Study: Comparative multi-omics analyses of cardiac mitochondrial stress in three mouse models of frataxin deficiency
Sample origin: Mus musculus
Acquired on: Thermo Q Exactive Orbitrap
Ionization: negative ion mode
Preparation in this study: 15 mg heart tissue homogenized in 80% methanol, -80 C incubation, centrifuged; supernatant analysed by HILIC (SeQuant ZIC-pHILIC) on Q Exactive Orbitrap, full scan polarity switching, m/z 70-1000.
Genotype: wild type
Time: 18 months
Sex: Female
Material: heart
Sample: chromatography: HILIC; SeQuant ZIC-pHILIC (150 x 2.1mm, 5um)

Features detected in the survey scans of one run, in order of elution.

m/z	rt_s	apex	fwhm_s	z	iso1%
175.061	691	3.7e4	49	-	-
143.054	691	3.7e4	7	-	-
441.099	691	3.3e4	8	-	-
128.072	691	3.3e4	34	-	-
146.056	693	1.8e5	11	-	-
337.063	693	1.3e5	13	-	-
188.056	693	1.2e5	13	-	-
317.057	693	1.2e5	13	-	-
595.166	693	8.0e4	10	-	-
329.044	693	4.8e4	12	-	-
464.110	693	4.7e4	8	-	-
246.971	693	4.7e4	13	-	-
99.045	693	4.6e4	54	-	-
163.003	693	3.9e4	88	-	-
293.042	693	3.8e4	11	-	-
160.040	693	3.7e4	39	-	-
138.028	693	3.5e4	74	-	-
172.098	693	3.3e4	44	-	-
83.014	693	3.2e4	44	-	-
682.126	694	1.5e5	12	-	-
146.034	694	1.3e5	11	-	-
146.059	694	9.5e4	10	-	-
573.127	694	9.4e4	11	-	-
633.122	694	8.4e4	13	-	-
203.067	694	5.9e4	12	-	-
100.040	694	5.8e4	25	-	-
595.109	694	5.7e4	10	-	-
152.002	694	5.6e4	16	-	-
111.045	694	3.8e4	66	-	-
108.996	694	3.5e4	30	-	-
201.981	695	1.6e5	14	-	-
416.141	695	1.1e5	8	-	-
139.051	695	5.4e4	77	-	-
364.037	695	4.2e4	11	-	-
232.082	695	3.7e4	5	-	-
96.987	695	3.4e4	6	-	-
71.517	695	3.2e4	7	-	-
556.155	695	3.1e4	5	-	-
204.004	695	3.0e4	12	-	-
353.028	695	3.0e4	8	-	-
280.103	695	3.0e4	13	-	-
634.152	696	1.4e5	8	-	-
302.055	696	1.2e5	11	-	-
172.061	696	4.0e4	62	-	-
173.045	696	3.7e4	86	-	-
128.018	696	2.7e4	25	-	-
197.045	696	2.6e4	12	-	-
162.056	696	2.6e4	15	-	-
120.035	696	2.2e4	11	-	-
626.602	697	4.0e4	7	-	-
663.085	697	2.9e4	7	-	-
252.055	699	1.4e5	13	-	-
251.052	699	1.0e5	17	-	-
121.999	699	1.0e5	85	-	-
441.079	699	7.7e4	9	-	-
788.088	699	5.5e4	21	-	-
324.086	699	4.6e4	11	-	-
269.088	699	4.3e4	24	-	-
557.079	699	4.2e4	10	-	-
133.040	699	3.7e4	56	-	-
130.060	699	3.0e4	37	-	-
122.033	700	1.4e5	83	-	-
487.099	700	1.3e5	13	-	-
141.056	700	5.6e4	413	-	-
523.076	700	4.3e4	9	-	-
112.023	700	4.1e4	116	-	-
774.165	700	3.2e4	6	-	-
97.029	700	3.1e4	63	-	-
218.067	701	1.8e5	16	-	-
533.105	701	7.8e4	13	-	-
121.040	701	3.9e4	7	-	-
148.023	701	2.9e4	21	-	-
125.044	701	2.6e4	21	-	-
141.092	701	2.5e4	18	-	-
402.125	702	1.1e5	12	-	-
116.007	702	3.8e4	16	-	-
314.065	703	9.6e4	17	-	-
661.127	703	9.5e4	12	-	-
642.119	703	7.9e4	9	-	-
128.030	703	7.2e4	36	-	-
213.017	703	3.3e4	14	-	-
181.025	703	2.8e4	30	-	-
428.026	703	2.7e4	10	-	-
247.971	703	2.6e4	11	-	-
461.096	703	2.0e4	11	-	-
141.019	705	6.4e4	51	-	-
259.057	705	4.6e4	13	-	-
125.900	705	4.1e4	7	-	-
213.149	705	2.6e4	51	-	-
229.998	706	8.1e4	17	-	-
131.823	706	5.1e4	14	-	-
279.027	706	3.7e4	16	-	-
139.999	706	3.3e4	68	-	-
303.023	706	3.1e4	12	-	-
214.021	706	2.9e4	14	-	-
127.076	706	2.9e4	59	-	-
149.035	706	2.3e4	16	-	-
139.023	706	2.2e4	10	-	-
110.985	707	1.5e5	15	-	-
436.052	707	1.1e5	10	-	-
479.093	707	9.3e4	17	-	-
501.075	707	8.6e4	16	-	-
210.910	707	5.3e4	14	-	-
458.033	707	4.4e4	9	-	-
230.007	707	4.3e4	16	-	-
444.045	707	4.2e4	10	-	-
132.239	707	4.0e4	14	-	-
144.976	707	3.2e4	12	-	-
135.056	707	2.2e4	27	-	-
123.902	708	1.2e5	87	-	-
442.069	708	1.1e5	12	-	-
106.005	708	1.0e5	81	-	-
265.067	708	8.4e4	14	-	-
274.104	708	6.8e4	12	-	-
121.031	708	6.7e4	7	-	-
100.933	708	4.8e4	22	-	-
232.955	708	4.6e4	14	-	-
125.900	708	4.4e4	7	-	-
151.999	708	3.3e4	57	-	-
116.921	708	3.1e4	10	-	-
165.055	708	3.1e4	43	-	-
175.051	708	2.9e4	16	-	-
191.035	708	2.8e4	14	-	-
110.001	708	2.5e4	12	-	-
289.026	710	1.3e5	15	-	-
131.991	710	1.2e5	14	-	-
380.086	710	6.1e4	10	-	-
287.037	710	3.9e4	12	-	-
402.068	710	3.6e4	7	-	-
140.046	710	3.6e4	30	-	-
303.014	710	3.2e4	9	-	-
331.013	710	2.5e4	9	-	-
137.940	710	2.5e4	12	-	-
243.062	710	2.5e4	31	-	-
468.129	710	2.4e4	9	-	-
464.051	710	2.3e4	9	-	-
205.025	710	2.0e4	7	-	-
261.072	711	7.6e4	11	-	-
251.989	711	4.5e4	14	-	-
176.046	711	3.2e4	40	-	-
112.012	711	2.9e4	19	-	-
199.097	711	2.7e4	16	-	-
324.996	711	2.3e4	6	-	-
201.077	711	2.0e4	16	-	-
214.033	712	1.1e5	19	-	-
110.008	712	9.5e4	88	-	-
230.022	712	7.5e4	16	-	-
309.031	712	6.5e4	12	-	-
100.961	712	3.5e4	58	-	-
168.066	712	3.4e4	57	-	-
217.007	712	2.7e4	11	-	-
136.999	713	1.4e5	64	-	-
136.891	713	1.0e5	23	-	-
127.999	713	6.5e4	34	-	-
273.038	713	5.3e4	11	-	-
162.041	713	5.0e4	14	-	-
135.894	713	4.1e4	10	-	-
242.052	713	4.0e4	5	-	-
195.906	713	3.9e4	9	-	-
94.981	713	3.2e4	53	-	-
194.045	713	3.0e4	28	-	-
379.068	713	2.7e4	5	-	-
112.981	713	2.2e4	17	-	-
326.026	715	1.5e5	6	-	-
278.981	715	1.0e5	9	-	-
300.049	715	9.2e4	22	-	-
217.030	715	7.2e4	10	-	-
236.015	715	4.0e4	6	-	-
418.068	715	3.2e4	11	-	-
152.071	715	2.3e4	25	-	-
201.025	716	1.7e5	93	-	-
357.104	716	8.2e4	11	-	-
182.045	716	6.0e4	46	-	-
116.972	716	2.8e4	12	-	-
108.996	716	2.6e4	15	-	-
128.010	716	2.4e4	26	-	-
248.983	717	1.1e5	6	-	-
478.090	717	8.2e4	17	-	-
150.001	717	5.3e4	77	-	-
89.027	717	5.1e4	23	-	-
142.020	717	4.9e4	76	-	-
260.089	717	4.6e4	15	-	-
212.962	717	3.8e4	9	-	-
486.043	717	3.6e4	20	-	-
540.052	717	3.3e4	26	-	-
125.900	717	2.9e4	9	-	-
177.048	717	2.9e4	35	-	-
560.080	717	2.6e4	5	-	-
554.113	718	9.3e4	6	-	-
351.069	718	8.2e4	10	-	-
133.999	718	7.9e4	82	-	-
348.909	718	6.4e4	6	-	-
261.001	718	6.0e4	17	-	-
116.934	718	5.9e4	81	-	-
419.062	718	4.6e4	10	-	-
376.065	718	4.3e4	5	-	-
318.059	718	4.3e4	6	-	-
558.996	718	3.8e4	9	-	-
228.965	718	3.1e4	10	-	-
614.123	718	2.5e4	10	-	-
185.045	718	2.4e4	19	-	-
139.023	718	2.4e4	36	-	-
116.983	720	6.0e4	42	-	-
189.030	720	5.6e4	127	-	-
384.976	720	5.3e4	9	-	-
281.045	720	4.6e4	11	-	-
296.021	720	4.6e4	20	-	-
468.032	720	4.5e4	12	-	-
472.062	720	4.2e4	10	-	-
529.117	720	3.2e4	9	-	-
177.092	720	2.8e4	16	-	-
207.066	720	2.2e4	10	-	-
518.069	721	1.7e5	16	-	-
268.983	721	9.2e4	17	-	-
170.946	721	8.7e4	10	-	-
390.044	721	4.8e4	15	-	-
379.028	721	4.6e4	17	-	-
365.037	721	4.0e4	27	-	-
351.006	721	3.4e4	7	-	-
121.040	721	3.3e4	24	-	-
430.051	721	3.1e4	12	-	-
678.033	721	2.7e4	11	-	-
850.046	721	2.5e4	7	-	-
137.940	721	1.9e4	10	-	-
326.110	722	1.7e5	260	-	-
258.038	722	1.2e5	14	-	-
71.014	722	9.9e4	36	-	-
266.089	722	5.7e4	83	-	-
328.995	722	5.3e4	16	-	-
382.047	722	5.0e4	10	-	-
157.014	722	4.6e4	20	-	-
828.065	722	4.3e4	9	-	-
140.017	722	3.3e4	9	-	-
199.097	722	3.2e4	36	-	-
198.077	722	2.4e4	12	-	-
277.012	722	2.2e4	5	-	-
538.978	723	8.9e4	11	-	-
366.965	723	8.0e4	12	-	-
475.062	723	5.3e4	9	-	-
506.020	723	5.2e4	14	-	-
85.757	723	4.6e4	12	-	-
128.040	723	4.4e4	6	-	-
234.002	723	3.5e4	20	-	-
178.884	723	3.2e4	14	-	-
163.051	723	2.6e4	31	-	-
268.937	724	1.0e5	16	-	-
709.029	724	1.0e5	12	-	-
272.930	724	6.6e4	16	-	-
178.014	724	5.7e4	552	-	-
656.052	724	4.0e4	10	-	-
595.020	724	3.9e4	9	-	-
204.030	724	3.2e4	45	-	-
117.075	724	2.2e4	19	-	-
573.039	726	5.8e4	11	-	-
211.001	726	5.2e4	15	-	-
303.048	726	4.4e4	7	-	-
96.987	726	2.9e4	53	-	-
213.067	726	2.7e4	54	-	-
164.994	726	2.7e4	14	-	-
171.065	727	1.5e5	12	-	-
114.936	727	1.1e5	99	-	-
170.992	727	4.2e4	9	-	-
282.989	727	3.1e4	12	-	-
222.015	727	3.0e4	31	-	-
166.018	727	2.7e4	12	-	-
415.041	728	9.8e4	25	-	-
334.007	728	5.5e4	15	-	-
238.994	728	4.7e4	19	-	-
150.991	728	4.5e4	82	-	-
125.900	728	4.1e4	7	-	-
268.974	728	3.8e4	10	-	-
272.936	728	3.7e4	15	-	-
348.059	728	3.5e4	10	-	-
190.026	728	3.4e4	68	-	-
171.029	728	3.3e4	26	-	-
148.015	728	3.2e4	52	-	-
337.055	728	3.1e4	10	-	-
122.976	728	2.9e4	26	-	-
188.035	728	2.8e4	40	-	-
730.076	728	2.7e4	5	-	-
144.045	728	2.4e4	46	-	-
191.035	728	2.3e4	31	-	-
354.026	728	2.3e4	5	-	-
153.067	728	2.2e4	30	-	-
128.072	728	2.0e4	11	-	-
620.126	729	7.9e4	12	-	-
207.009	729	6.4e4	112	-	-
257.176	729	4.0e4	62	-	-
174.034	729	3.4e4	11	-	-
172.098	729	3.3e4	326	-	-
183.102	729	3.0e4	40	-	-
151.026	729	2.4e4	17	-	-
130.014	729	2.4e4	20	-	-
554.055	731	9.6e4	6	-	-
182.013	731	8.3e4	17	-	-
171.040	731	6.4e4	15	-	-
213.186	731	3.2e4	50	-	-
364.037	732	1.1e5	27	-	-
127.999	732	5.8e4	14	-	-
250.973	732	5.7e4	11	-	-
121.040	732	3.9e4	19	-	-
131.054	732	3.0e4	21	-	-
181.050	732	3.0e4	42	-	-
313.044	732	2.6e4	10	-	-
273.966	733	4.8e4	9	-	-
404.024	733	4.3e4	6	-	-
593.077	733	4.3e4	7	-	-
125.900	733	3.2e4	7	-	-
475.046	733	2.2e4	7	-	-
116.972	733	2.1e4	7	-	-
106.023	733	2.0e4	21	-	-
534.064	734	5.4e4	7	-	-
351.047	734	3.8e4	9	-	-
498.076	734	3.2e4	5	-	-
203.023	734	3.0e4	47	-	-
201.051	734	2.9e4	15	-	-
270.102	736	5.2e4	51	-	-
190.051	736	2.7e4	90	-	-
84.991	736	2.4e4	25	-	-
421.064	737	1.3e5	10	-	-
232.010	737	1.2e5	12	-	-
598.036	737	1.0e5	14	-	-
120.981	737	8.8e4	14	-	-
422.954	737	6.7e4	14	-	-
366.067	737	4.6e4	11	-	-
273.038	737	3.8e4	9	-	-
211.025	737	3.8e4	11	-	-
470.037	737	3.5e4	17	-	-
332.075	737	3.2e4	10	-	-
137.003	737	2.4e4	25	-	-
108.996	737	2.1e4	21	-	-
105.960	738	1.7e5	80	-	-
179.014	738	1.6e5	78	-	-
202.987	738	8.7e4	95	-	-
750.057	738	5.1e4	10	-	-
187.010	738	3.6e4	60	-	-
848.092	738	3.5e4	7	-	-
125.900	738	3.4e4	57	-	-
160.061	738	2.1e4	11	-	-
231.087	738	2.0e4	14	-	-
218.030	739	1.1e5	70	-	-
515.055	739	8.7e4	12	-	-
659.039	739	5.1e4	11	-	-
682.104	739	3.3e4	10	-	-
83.014	739	2.9e4	20	-	-
162.056	739	2.6e4	21	-	-
192.991	739	2.6e4	24	-	-
185.045	739	2.3e4	16	-	-
141.092	739	2.1e4	16	-	-
853.050	741	1.7e5	10	1	26
508.011	741	7.2e4	12	-	-
127.999	741	5.3e4	16	-	-
533.066	741	4.0e4	11	-	-
134.036	741	2.9e4	14	-	-
164.998	741	2.8e4	51	-	-
205.035	741	2.5e4	11	-	-
128.010	741	2.3e4	16	-	-
613.139	742	1.8e5	12	1	32
448.004	742	1.2e5	14	-	-
165.040	742	1.1e5	17	-	-
419.068	742	1.1e5	14	-	-
387.117	742	1.0e5	12	-	-
203.067	742	3.9e4	24	-	-
523.990	742	3.7e4	10	-	-
567.063	742	3.6e4	7	-	-
875.031	742	3.5e4	10	-	-
361.017	742	3.0e4	7	-	-
666.063	742	2.7e4	5	-	-
244.985	742	2.3e4	21	-	-
202.026	742	2.2e4	17	-	-
140.046	742	2.2e4	11	-	-
110.044	742	2.1e4	17	-	-
106.508	742	2.1e4	7	-	-
228.944	742	2.1e4	10	-	-
435.054	743	1.3e5	11	-	-
453.065	743	9.0e4	10	1	44
186.041	743	7.3e4	11	-	-
670.056	743	5.3e4	10	-	-
290.945	743	3.2e4	16	-	-
609.082	743	2.0e4	6	-	-
198.077	743	2.0e4	12	-	-
383.046	744	1.7e5	14	1	19
342.952	744	6.0e4	11	-	-
159.030	744	5.8e4	32	-	-
89.027	744	4.5e4	22	-	-
154.026	744	4.1e4	51	-	-
168.990	744	3.4e4	10	-	-
218.006	744	2.8e4	43	-	-
182.009	744	2.4e4	16	-	-
195.066	744	2.3e4	25	-	-
205.025	744	2.2e4	17	-	-
194.906	746	7.2e4	12	-	-
136.891	746	5.9e4	24	-	-
174.992	746	5.1e4	58	-	-
128.040	746	3.3e4	14	-	-
135.895	746	2.7e4	14	-	-
195.041	746	2.2e4	30	-	-
369.021	747	5.6e4	5	-	-
150.001	747	4.9e4	15	-	-
248.077	747	2.7e4	6	-	-
